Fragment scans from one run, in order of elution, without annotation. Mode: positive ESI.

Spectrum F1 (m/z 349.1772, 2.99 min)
349.1821 100
261.9401 15
209.0838 13
127.0327 12
255.1499 12
139.0721 11
243.0797 11
250.8544 11
154.0924 11
178.0404 10
200.8529 9
256.9492 9
177.0698 9
234.9359 9

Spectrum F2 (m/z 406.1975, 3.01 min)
404.2268 100
406.2034 37
104.1053 33
160.0719 31
390.2240 29
401.1956 28
171.0594 23
224.0858 23
160.0985 22
266.0887 22
400.8737 21
111.0541 20
128.0372 20
140.0689 20

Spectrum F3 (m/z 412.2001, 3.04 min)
184.0719 100
368.7772 27
175.0681 25
276.9691 25
136.0633 21
341.2407 21
356.8257 21
301.8924 20
195.0903 20
156.0850 19
183.1483 19
176.0490 19
231.1081 18
175.1182 18

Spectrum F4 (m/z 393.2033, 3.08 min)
393.2083 100
120.0812 14
187.0961 14
298.0491 13
314.9207 11
261.9110 10
240.8877 10
114.0563 10
119.0491 10
287.9019 10
149.0270 9
258.8763 9
223.0948 9
229.0975 9

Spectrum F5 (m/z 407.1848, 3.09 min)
407.1896 100
349.1814 75
120.0872 26
125.0019 25
372.8546 23
405.2111 23
107.0886 22
104.1072 20
184.0724 20
262.1591 20
153.1008 20
227.0928 20
341.1597 20
93.0714 19

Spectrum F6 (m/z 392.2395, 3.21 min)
392.2436 100
149.0196 39
272.1736 32
253.1004 30
320.7197 30
172.0960 29
156.0800 22
305.6921 22
335.7048 21
372.1672 21
133.0875 21
326.6993 21
363.2224 21
255.1499 20

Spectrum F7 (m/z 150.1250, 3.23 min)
135.1037 100
134.0955 54
120.0812 21
136.1084 21
150.1279 10
119.0744 8
107.0845 6
135.0438 6
122.0997 5
121.0859 5
117.0857 5
118.0654 5
103.0518 5
148.1115 5

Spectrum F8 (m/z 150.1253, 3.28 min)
135.1036 100
134.0960 31
120.0815 21
150.1264 12
136.1062 9
108.0215 5
93.0580 5
94.0667 4
103.0559 4
138.0857 4
108.0794 4
121.0838 4
135.1307 4
108.9024 4

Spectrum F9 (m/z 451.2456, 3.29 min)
451.2498 100
247.8938 24
136.0772 20
298.2416 19
334.7682 19
287.0785 18
327.1689 18
377.1594 17
308.0961 17
338.2400 17
341.2332 17
352.9229 17
226.1880 17
330.9667 17

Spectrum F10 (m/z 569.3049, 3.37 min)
536.7001 100
326.3918 93
364.3951 90
115.0873 88
174.0242 84
350.1095 81
309.1309 78
355.1321 76
386.0893 75
173.1275 72
388.8393 72
257.0702 71
334.9831 69
544.2972 69

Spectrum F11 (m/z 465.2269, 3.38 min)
465.2298 100
331.0137 29
304.1163 20
131.0770 19
228.1737 18
240.1254 18
326.9961 18
177.0856 18
318.1356 18
259.1100 17
197.0437 16
356.0252 16
127.0303 16
166.9361 16

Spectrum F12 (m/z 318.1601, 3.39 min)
197.1358 100
109.0623 99
110.0726 84
135.0900 84
219.0763 84
244.9602 83
171.0754 81
187.0960 79
283.1504 79
218.0730 74
259.1259 74
316.1668 71
136.9235 70
301.1181 70

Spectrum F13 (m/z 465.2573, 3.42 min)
465.2640 100
226.1310 11
424.2711 11
272.1315 11
335.1396 11
344.3798 10
156.0750 10
191.1492 10
266.1438 10
351.0186 10
270.1031 10
149.0574 10
321.1528 9
463.2533 9

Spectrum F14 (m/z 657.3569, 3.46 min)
187.0771 100
454.9482 74
421.9175 72
485.9847 69
347.0738 63
352.1419 62
400.9883 56
372.1555 55
265.1092 53
133.0599 50
207.1171 49
240.0421 49
459.3607 49
307.1867 47

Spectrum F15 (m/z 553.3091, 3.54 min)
277.9336 100
551.2935 91
133.1012 88
471.9863 88
409.0706 84
390.1236 82
154.0553 81
259.1036 78
475.0307 78
510.9670 76
551.1811 76
510.0093 74
497.1654 73
107.9666 72

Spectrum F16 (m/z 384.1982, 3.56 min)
359.6844 100
313.2126 63
164.9236 63
331.2073 63
382.2408 62
196.0559 60
345.8291 59
144.0775 56
129.1000 53
260.9456 51
381.6859 51
133.0874 50
317.0538 48
243.8588 47

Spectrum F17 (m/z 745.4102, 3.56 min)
745.4158 100
220.9330 18
740.8933 15
741.3593 14
158.9598 13
566.8162 13
339.1958 12
291.1628 11
381.2050 10
672.8583 10
741.6681 10
521.5205 10
743.3710 9
364.1064 9

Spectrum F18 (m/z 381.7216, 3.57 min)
341.2000 100
166.0885 94
302.9235 93
331.2418 88
107.9698 87
204.8976 85
331.2019 85
352.2184 85
203.0899 84
284.1758 81
141.1094 80
328.8339 80
380.1993 78
131.9282 75

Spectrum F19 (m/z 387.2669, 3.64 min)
205.1305 100
206.1315 25
178.1189 19
179.1201 12
88.1000 6
224.8940 6
123.0803 5
234.9024 5
308.1417 5
329.1338 5
183.1242 5
270.9512 5
377.1094 5
341.2408 5

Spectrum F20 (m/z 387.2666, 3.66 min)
205.1306 100
178.1185 32
206.1370 29
151.9262 16
137.1287 14
233.9244 13
123.0406 13
103.0358 13
279.9249 12
121.0597 12
303.9917 12
195.9197 12
202.9115 11
137.0611 11

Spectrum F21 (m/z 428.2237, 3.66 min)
428.2296 100
144.0753 7
359.9794 7
285.0894 7
335.1583 6
426.6937 6
211.0250 6
345.9332 6
300.9321 6
425.7241 6
195.1044 6
426.2002 6
309.1768 6
315.1895 6

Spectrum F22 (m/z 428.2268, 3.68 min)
102.0727 100
367.0939 100
111.0772 87
133.0835 83
146.0937 83
281.0914 83
310.9253 82
332.1265 82
426.6895 82
245.1537 78
230.0838 75
124.0803 73
279.1163 73
352.9605 71

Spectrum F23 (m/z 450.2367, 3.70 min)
450.2405 100
159.0803 18
287.1427 16
448.2316 11
369.0371 10
166.0875 9
144.0791 9
188.1010 9
435.0295 8
447.7270 8
181.0456 8
184.1138 8
417.9130 8
133.0905 7

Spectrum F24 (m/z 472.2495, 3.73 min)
472.2564 100
469.7505 6
283.0465 6
225.0789 5
450.4683 5
436.8203 5
183.0972 4
447.0703 4
388.1491 4
329.6646 4
393.1169 4
181.9625 4
275.9367 4
435.2287 4

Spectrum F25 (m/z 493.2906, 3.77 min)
493.2963 100
266.9203 29
347.0921 25
115.0744 25
133.0878 23
491.7574 23
190.0145 23
491.2554 23
192.0748 22
304.8662 22
309.1307 22
308.8404 21
177.1164 21
262.1105 19

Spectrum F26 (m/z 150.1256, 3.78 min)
135.1030 100
134.0963 65
120.0806 28
150.1268 14
136.1070 14
119.0738 11
107.0732 6
105.0696 5
131.0359 5
133.0828 4
93.0733 4
138.0926 4
107.0906 4
117.0576 4

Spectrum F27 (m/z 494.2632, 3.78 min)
494.2675 100
243.1290 10
492.2253 9
325.1164 9
381.2010 9
144.0703 8
362.2327 8
247.0922 8
345.9289 8
278.8998 8
318.1887 8
416.6969 8
474.9220 8
102.0019 7

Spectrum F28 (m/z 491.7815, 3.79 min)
382.2664 100
267.0926 86
288.9156 81
188.0963 79
382.6595 74
133.0898 73
417.1805 73
205.1369 69
144.0799 64
447.1498 63
201.1461 62
122.0644 60
490.2404 59
173.1353 58

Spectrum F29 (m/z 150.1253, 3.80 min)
135.1036 100
134.0959 47
150.1268 20
136.1074 14
120.0796 14
148.1332 6
94.0702 6
88.0121 5
93.0701 5
107.0721 5
121.0846 5
136.1375 5
90.9753 4
134.1664 4

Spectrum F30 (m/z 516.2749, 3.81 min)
516.2825 100
123.0493 10
199.0967 9
134.0926 9
401.0082 9
456.8220 9
479.7503 9
133.0869 9
147.1056 9
203.1240 8
226.9548 8
480.2631 8
496.6952 8
513.2816 8

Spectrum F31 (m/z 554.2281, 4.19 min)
277.1790 100
351.2197 42
249.1862 32
137.0583 18
250.1833 14
369.2282 13
231.1749 10
213.1609 9
264.1477 9
278.1790 8
223.0978 8
298.9397 8
147.1152 8
271.1509 8

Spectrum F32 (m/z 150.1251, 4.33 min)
135.1036 100
134.0968 30
136.1063 21
150.1264 16
120.0794 16
121.0837 8
106.0634 5
104.0520 5
56.0139 4
91.0577 4
132.0769 4
94.0628 4
122.0579 4
93.0733 4

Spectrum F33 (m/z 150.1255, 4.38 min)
135.1039 100
134.0964 50
136.1070 25
150.1277 16
120.0802 14
107.0713 8
121.0815 7
106.0665 6
104.0533 5
94.0802 4
117.0426 4
105.0534 4
116.9350 4
138.0857 4

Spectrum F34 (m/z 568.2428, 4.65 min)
277.1789 100
351.2159 61
249.1835 30
383.2445 19
295.1827 12
231.1739 10
179.1062 10
137.0598 10
364.2061 10
352.2155 10
203.1738 9
232.1792 9
276.1252 7
279.1938 7

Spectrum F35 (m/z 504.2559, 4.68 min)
504.2616 100
486.2513 10
488.2972 7
502.4621 7
158.0805 6
159.1256 5
261.1163 5
488.2559 5
461.2525 4
290.1046 4
169.0850 4
206.0047 4
317.2101 4
341.1891 4

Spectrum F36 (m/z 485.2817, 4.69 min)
412.2834 100
430.2965 43
413.2868 40
337.2504 28
431.2960 16
319.2384 12
448.2992 12
414.2891 11
338.2560 11
320.2405 9
449.3185 9
158.0807 7
466.3199 7
432.2980 6

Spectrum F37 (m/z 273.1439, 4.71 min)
231.1414 100
244.1275 73
204.1199 66
253.1361 63
107.0838 60
147.1201 55
149.1329 50
211.1840 43
198.9648 38
146.0744 38
197.1053 36
222.1354 36
206.9712 36
117.9660 35

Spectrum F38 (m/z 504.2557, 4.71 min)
275.1307 100
309.0017 97
131.0680 94
486.2415 93
466.2065 86
268.9272 84
389.2242 84
483.2030 81
339.1595 77
281.1414 73
255.0546 69
226.9190 67
158.9699 66
295.2352 64

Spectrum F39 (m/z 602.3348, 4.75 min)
184.0723 100
490.8273 13
582.3055 13
137.0541 13
471.2303 13
163.1091 13
376.2287 13
123.0406 12
530.7694 12
480.2983 12
379.1294 12
104.1051 12
406.1619 12
429.8936 12

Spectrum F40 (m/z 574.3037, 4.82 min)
184.0735 100
111.0730 12
222.9790 12
189.1735 12
278.0865 12
429.0771 12
385.8707 11
559.3789 10
104.1089 10
185.0802 10
381.2482 10
124.9967 9
350.6611 9
151.0101 9

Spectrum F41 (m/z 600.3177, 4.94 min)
184.0729 100
185.0759 16
600.3168 10
128.0620 9
228.0715 8
486.5333 8
384.9289 8
158.9674 8
373.0852 8
430.8223 7
258.1051 7
480.7343 7
538.2827 7
297.1805 7

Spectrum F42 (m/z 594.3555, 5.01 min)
594.3635 100
104.1077 60
303.1967 32
592.3455 22
360.9730 17
373.2277 16
184.0652 16
551.3777 16
267.1189 15
387.1304 15
293.1496 15
324.8944 15
390.2181 15
132.1143 14

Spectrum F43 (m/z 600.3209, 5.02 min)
184.0728 100
183.1726 14
265.1871 10
585.3301 10
155.1059 9
158.0904 9
185.0736 9
298.9088 8
137.0960 8
257.2268 8
283.2073 8
467.2599 8
364.1864 8
338.9066 8

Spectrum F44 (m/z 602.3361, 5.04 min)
184.0724 100
124.9997 15
86.1089 12
419.2946 10
171.1146 9
401.2626 9
185.1630 9
582.3169 9
600.3485 9
369.1900 8
104.1053 8
165.1334 8
185.0759 8
120.0806 8

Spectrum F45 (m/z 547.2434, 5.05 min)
387.2243 100
184.0760 76
198.1151 75
433.8929 73
339.7827 71
489.2808 68
408.1214 66
128.9531 64
479.2912 64
168.9348 61
112.0146 60
358.1242 59
353.1810 58
439.1902 56

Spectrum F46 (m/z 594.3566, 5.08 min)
594.3614 100
104.1074 52
305.2117 38
132.1032 19
411.2687 17
576.3624 17
592.3383 16
105.1098 15
306.2115 15
392.2394 14
380.2437 13
381.0924 13
179.1067 12
535.8198 12

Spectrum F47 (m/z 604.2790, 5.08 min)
184.0728 100
155.1085 26
242.0381 25
402.2605 23
584.3672 20
502.2860 20
349.1085 19
129.0706 19
439.3027 19
133.0622 19
191.1410 18
421.3087 18
150.0334 17
193.1244 17

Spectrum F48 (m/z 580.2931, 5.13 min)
521.2261 100
397.2341 53
146.9827 37
522.2264 27
396.8702 24
519.2000 20
395.2129 19
340.9612 15
398.2363 14
195.0958 13
564.3409 12
337.2013 12
235.1646 12
401.1970 12

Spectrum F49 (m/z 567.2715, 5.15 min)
441.1743 100
439.1590 31
442.1826 21
359.1448 12
176.0753 11
288.1212 11
307.1151 11
278.1193 11
403.2149 11
549.2809 11
265.1350 11
332.1660 11
164.0838 10
149.0574 10

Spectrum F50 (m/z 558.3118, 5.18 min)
184.0735 100
540.3043 15
185.0766 13
541.3130 10
104.1067 9
498.2265 6
266.1731 5
277.1313 5
119.0860 5
135.0044 5
117.0706 5
297.1599 5
143.0546 5
255.1116 5

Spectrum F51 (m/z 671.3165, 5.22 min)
671.3240 100
509.2691 17
367.1736 12
652.2968 12
171.1197 12
669.3437 11
330.9884 11
294.9342 11
451.1569 10
526.8790 10
205.1912 9
495.8484 9
564.8044 8
668.3080 8

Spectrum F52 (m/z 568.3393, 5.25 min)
442.2419 100
443.2411 35
444.2526 12
208.9514 10
104.1057 10
307.1852 10
242.0165 9
158.9589 9
377.1479 9
351.8882 8
413.2353 8
358.1314 8
565.3251 8
384.2850 8

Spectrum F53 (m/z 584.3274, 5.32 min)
184.0727 100
53.9452 12
98.9856 12
104.1044 11
459.7787 11
364.2052 10
159.1054 10
220.9360 10
161.0972 10
480.7996 10
581.3018 9
399.2486 9
455.8569 9
193.1189 9

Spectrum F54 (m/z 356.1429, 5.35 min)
275.1210 100
158.9955 46
147.0294 41
356.1473 33
228.0567 30
293.0537 29
170.9974 27
194.0917 24
156.0343 23
191.0186 15
313.1459 15
203.0191 15
218.0614 14
275.0388 14

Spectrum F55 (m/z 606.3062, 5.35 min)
547.2431 100
421.2333 50
423.2416 45
424.2535 29
548.2425 25
146.9813 24
184.0745 20
545.2441 18
179.0854 17
324.9229 17
329.2528 16
215.1821 15
156.1049 14
173.1354 14

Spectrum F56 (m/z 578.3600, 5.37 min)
560.3559 100
104.1069 83
132.1031 37
184.0735 33
561.3631 27
335.2345 10
171.1406 9
499.8939 9
158.9606 9
180.9331 9
143.0785 9
531.1177 8
399.2741 8
252.1483 8

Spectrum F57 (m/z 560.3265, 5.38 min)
184.0747 100
186.0822 25
544.3612 18
223.0681 15
185.0793 14
236.0811 14
277.1115 12
235.1403 12
189.0804 11
306.1535 11
349.1681 11
417.2622 11
341.0899 10
202.1325 10

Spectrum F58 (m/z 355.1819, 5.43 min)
156.0347 100
131.0026 90
158.9957 64
315.1624 48
147.0322 48
98.9737 45
293.0538 42
217.0356 39
149.0122 34
157.0337 33
131.0871 31
203.0197 30
119.0172 28
194.0964 24

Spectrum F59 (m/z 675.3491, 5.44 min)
259.2028 100
351.2513 68
161.1316 67
241.1936 53
333.2420 50
171.1169 47
175.1499 45
135.1136 41
352.2520 40
231.2072 40
495.2965 34
131.0886 33
119.0861 33
277.2132 28

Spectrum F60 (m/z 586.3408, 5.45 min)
184.0727 100
104.1046 27
568.3372 19
405.2948 17
349.2745 9
185.0761 8
331.2679 7
311.2324 6
335.2308 6
584.3168 6
168.0023 6
289.2098 6
427.2772 5
418.2969 5

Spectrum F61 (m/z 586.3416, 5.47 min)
184.0716 100
405.2993 38
104.1095 20
568.3395 13
185.0799 12
147.1154 12
331.2671 11
173.0191 10
164.0076 8
349.2781 7
133.1037 7
391.2569 6
177.1626 6
267.1093 6

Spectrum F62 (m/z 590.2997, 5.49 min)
184.0724 100
405.2988 79
306.1482 18
132.1043 18
349.2679 16
418.2912 14
468.2561 14
331.2628 12
175.1468 11
406.3017 11
289.2147 11
179.1427 10
104.1076 9
361.2690 9

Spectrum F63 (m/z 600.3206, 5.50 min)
184.0723 100
125.0016 12
476.2357 12
539.2659 12
352.1568 10
104.1064 9
206.0530 7
177.0988 6
396.2124 5
299.1186 5
381.2051 5
542.3071 5
204.0468 5
97.0253 5

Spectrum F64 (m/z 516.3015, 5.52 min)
184.0710 100
185.0762 13
241.1934 13
107.0856 8
305.1408 8
306.1080 7
202.0673 6
220.9300 6
186.0820 6
311.1951 6
260.2066 6
383.1775 6
171.1118 6
328.8555 5

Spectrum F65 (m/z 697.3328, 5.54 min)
697.3384 100
407.2698 9
135.0023 8
161.0872 8
694.3588 8
220.1177 8
535.2954 8
493.0256 8
371.1545 8
564.4125 8
695.3030 8
213.1088 7
610.3155 7
630.3798 7

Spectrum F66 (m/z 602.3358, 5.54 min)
184.0732 100
395.2063 13
292.0807 9
365.1709 9
262.9268 9
133.0991 8
392.1865 8
325.0883 8
331.1879 8
275.0352 8
289.1394 8
419.2732 8
472.2117 8
209.0781 8

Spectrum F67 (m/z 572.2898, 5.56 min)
387.2849 100
147.1172 31
388.2927 30
173.1349 30
184.0735 27
105.0707 26
215.1774 26
106.0492 26
189.1610 23
131.0832 22
141.0690 22
389.2906 22
117.0686 21
357.2797 20

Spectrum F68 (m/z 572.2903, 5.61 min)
387.2904 100
313.2476 41
157.0972 34
129.0539 32
173.0220 30
131.0836 29
295.2452 25
215.1747 22
366.9377 22
145.1054 21
107.0949 20
203.1838 20
211.1436 20
151.1105 19

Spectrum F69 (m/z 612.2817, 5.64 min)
207.9977 100
425.2648 74
551.2660 42
171.1147 35
426.2707 31
523.2368 31
610.2933 27
120.9696 21
164.1529 21
185.1225 21
455.1650 21
147.0019 21
157.1012 21
595.2892 21

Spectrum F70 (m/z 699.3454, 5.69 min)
358.6626 100
184.0814 64
387.2165 63
288.9159 57
317.1249 57
321.0567 57
529.0193 56
407.1530 54
521.3163 54
528.2277 50
455.1138 49
350.8846 48
571.2125 48
634.1975 48

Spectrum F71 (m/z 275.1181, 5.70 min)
131.0012 100
156.0339 33
149.0111 29
203.0191 23
158.9965 23
147.0299 20
158.0278 18
110.0080 18
194.0937 17
105.0695 16
167.0190 16
107.0495 15
98.9738 15
173.0130 15

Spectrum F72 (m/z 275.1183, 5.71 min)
131.0009 100
149.0107 41
156.0337 34
112.9921 32
158.9961 21
147.0321 21
103.0256 21
147.1201 20
131.0184 20
119.0835 19
177.0036 19
109.0208 18
127.0349 18
124.0093 18

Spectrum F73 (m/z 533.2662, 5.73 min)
533.2716 100
197.0384 7
332.1847 7
259.0827 7
260.9525 6
298.0839 6
466.2542 6
129.9881 6
208.0636 6
200.0462 6
352.1499 6
107.9650 6
95.0848 6
156.0330 6

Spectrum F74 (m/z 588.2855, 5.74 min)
184.0723 100
329.2494 61
403.2846 50
125.0977 33
483.1971 28
121.1014 23
387.2936 22
404.2871 21
199.1475 21
260.0467 21
150.1336 20
386.8724 20
235.2016 20
246.0571 20

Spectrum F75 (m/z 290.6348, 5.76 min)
184.0724 100
240.0988 74
124.9989 47
104.1064 40
112.9953 32
180.9592 32
251.0972 31
241.0971 28
118.9211 27
166.0593 27
131.0042 25
139.0322 25
205.0831 23
265.0997 22

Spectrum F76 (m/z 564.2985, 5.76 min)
146.9815 100
505.2297 65
381.2379 33
359.2575 30
201.1610 15
506.2364 13
171.1172 11
382.2465 9
206.0532 8
393.2986 7
507.2308 7
360.2657 7
104.1069 7
211.1406 7

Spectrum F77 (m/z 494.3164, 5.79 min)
184.0725 100
185.0706 19
105.0690 17
101.0255 15
131.0816 15
333.2430 14
124.9989 12
109.0271 12
133.1003 12
119.0838 12
241.0794 11
199.1474 10
93.0696 10
124.9552 10

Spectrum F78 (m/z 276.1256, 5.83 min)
156.0355 100
147.0282 65
149.0108 49
217.0399 29
131.0010 26
233.0318 22
140.1419 21
230.9534 19
119.0154 19
178.9044 19
203.0224 18
234.8688 17
184.0706 16
229.9931 16

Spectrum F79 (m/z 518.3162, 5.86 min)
184.0721 100
275.2000 24
355.1660 24
418.1530 23
457.2314 22
372.9200 20
177.0883 20
132.1319 19
258.1098 19
317.1993 18
163.0735 18
297.0193 18
311.2551 17
404.4830 17

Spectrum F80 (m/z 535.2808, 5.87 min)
535.2858 100
104.1056 10
132.0982 7
185.0384 4
375.1562 4
178.1084 4
373.2313 4
122.9853 4
265.0930 4
179.1014 4
307.1711 4
371.2232 4
533.3214 4
134.9883 4

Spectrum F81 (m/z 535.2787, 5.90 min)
535.2856 100
104.1088 25
231.1323 12
172.9496 12
115.0254 11
365.1554 11
107.9678 10
202.0674 10
255.0449 10
234.1312 10
213.0359 10
161.1275 9
267.0668 9
422.1301 9

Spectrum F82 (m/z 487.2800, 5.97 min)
441.2571 100
331.1768 90
485.3883 90
127.0326 84
282.2803 84
298.9466 84
484.2490 81
201.0306 79
104.1071 74
149.0502 71
259.0781 71
443.1027 71
184.0787 70
354.7948 70

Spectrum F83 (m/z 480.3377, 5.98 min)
104.1070 100
184.0738 33
311.2446 26
309.2371 23
378.0644 23
305.0820 21
300.9181 20
401.8776 20
480.3448 20
313.1364 19
150.0432 19
237.1311 18
209.0233 17
233.0819 17

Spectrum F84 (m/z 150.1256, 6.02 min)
135.1039 100
134.0962 42
120.0805 34
136.1071 17
150.1269 11
118.0655 5
107.0713 5
93.0696 4
121.0836 4

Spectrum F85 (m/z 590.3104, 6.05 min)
184.0726 100
146.9811 95
531.2428 66
405.2971 38
331.2630 32
407.2564 31
406.3030 20
132.0266 20
385.2740 20
121.1055 18
187.1478 18
175.1490 17
159.1204 17
240.0914 16

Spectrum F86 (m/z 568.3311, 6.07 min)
184.0733 100
104.1078 32
185.0779 12
565.3859 7
566.3786 7
124.9988 6
508.2588 5
105.1065 5
550.3259 5
166.0615 4
258.1080 4
385.2667 4
134.1019 4
220.1441 3

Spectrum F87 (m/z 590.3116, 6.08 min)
531.2485 100
104.1063 30
184.0728 29
146.9818 22
532.2474 21
533.2643 10
526.2822 7
405.2946 7
116.0715 6
331.2617 6
531.3747 6
191.0256 6
376.2132 6
227.1198 5

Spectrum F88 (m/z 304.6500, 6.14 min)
184.0734 100
240.0982 74
181.0245 59
154.9432 35
104.1077 34
236.9807 33
124.9981 32
212.2290 29
166.0620 28
147.1199 25
149.0331 25
177.0272 23
109.1045 23
162.9564 23

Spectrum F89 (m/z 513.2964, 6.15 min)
513.3007 100
314.6698 27
424.1028 24
465.2953 24
253.1476 22
155.1117 22
178.0401 22
239.0532 22
104.1079 19
374.0927 19
245.1128 18
250.1674 18
364.0416 18
132.1042 18

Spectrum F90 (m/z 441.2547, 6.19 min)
173.0788 100
236.9594 38
211.9770 33
172.0504 28
375.1175 26
156.0388 26
213.1230 25
313.1819 25
321.1920 25
331.1549 25
97.0253 25
425.2719 24
145.0970 23
183.0217 23

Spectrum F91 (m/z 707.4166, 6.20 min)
441.2598 100
442.2603 37
443.2671 11
183.0809 7
437.1958 7
290.9795 6
203.0644 6
259.2413 6
294.9389 5
306.9583 5
421.3004 5
444.2846 5
325.9352 5
438.8606 5

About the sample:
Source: Acropora yongei
MS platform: maXis
Study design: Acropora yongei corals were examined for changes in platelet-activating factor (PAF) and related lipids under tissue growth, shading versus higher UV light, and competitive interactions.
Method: C18 UPLC, positive ESI, maXis Q-TOF
Material: coral tissue extract
Extract: 70% methanol
Project: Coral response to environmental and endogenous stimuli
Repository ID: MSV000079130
